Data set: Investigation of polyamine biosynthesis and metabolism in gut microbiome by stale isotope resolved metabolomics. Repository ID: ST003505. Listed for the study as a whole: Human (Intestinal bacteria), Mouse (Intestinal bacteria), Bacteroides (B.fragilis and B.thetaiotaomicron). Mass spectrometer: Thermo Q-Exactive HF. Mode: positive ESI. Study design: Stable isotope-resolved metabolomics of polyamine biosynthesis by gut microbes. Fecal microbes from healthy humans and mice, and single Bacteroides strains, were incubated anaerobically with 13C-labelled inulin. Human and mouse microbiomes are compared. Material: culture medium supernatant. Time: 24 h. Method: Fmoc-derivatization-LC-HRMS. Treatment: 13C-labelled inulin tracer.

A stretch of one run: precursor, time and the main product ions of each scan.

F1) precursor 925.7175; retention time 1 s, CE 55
[208.1318]=100
[196.8098]=96
[735.2910]=91
[315.0919]=81
[395.8840]=79
[296.9646]=78
[148.9489]=75
[128.8979]=75
[120.8965]=70
[66.0068]=63

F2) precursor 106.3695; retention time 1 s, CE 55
[62.6563]=100
[52.3777]=99
[75.2692]=95

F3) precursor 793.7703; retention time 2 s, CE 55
[186.7790]=100
[372.1036]=91
[552.8179]=77
[88.9705]=76
[82.0030]=73
[121.9802]=67

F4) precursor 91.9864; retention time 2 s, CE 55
[88.1088]=100
[58.5985]=92
[57.3093]=70
[52.9569]=70
[53.9867]=64

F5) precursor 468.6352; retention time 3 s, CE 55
[306.7594]=100
[288.1952]=88
[72.9457]=82
[207.9275]=80
[169.2041]=79
[374.9852]=75
[53.9957]=66

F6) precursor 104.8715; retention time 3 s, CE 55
[77.1273]=100
[56.8574]=97
[59.4789]=92
[63.6564]=78
[67.2369]=78
[52.0409]=73

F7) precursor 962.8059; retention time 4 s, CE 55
[371.6364]=100
[304.6172]=98
[99.7488]=97
[89.1899]=93
[133.7487]=91
[349.3230]=90
[188.4273]=88
[87.2772]=87
[156.5374]=86
[142.7990]=82

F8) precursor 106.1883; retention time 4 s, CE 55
[60.1296]=100
[62.2300]=90
[58.6632]=88

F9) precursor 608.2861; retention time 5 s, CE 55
[310.2197]=100
[541.3517]=92
[556.2845]=88
[411.7972]=87
[72.0757]=81
[241.7840]=76
[64.0480]=64
[55.9798]=63

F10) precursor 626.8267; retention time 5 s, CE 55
[482.6402]=100
[285.2872]=97
[70.1209]=90
[188.2120]=87
[75.3617]=85
[105.1359]=84
[259.4128]=83
[63.7322]=79

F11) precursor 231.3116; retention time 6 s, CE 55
[82.0436]=100
[195.1762]=96
[54.5805]=90
[57.6457]=87

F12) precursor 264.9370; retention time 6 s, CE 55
[165.3259]=100
[215.4054]=92
[159.5043]=89
[81.6289]=88
[66.7479]=81
[52.9302]=72
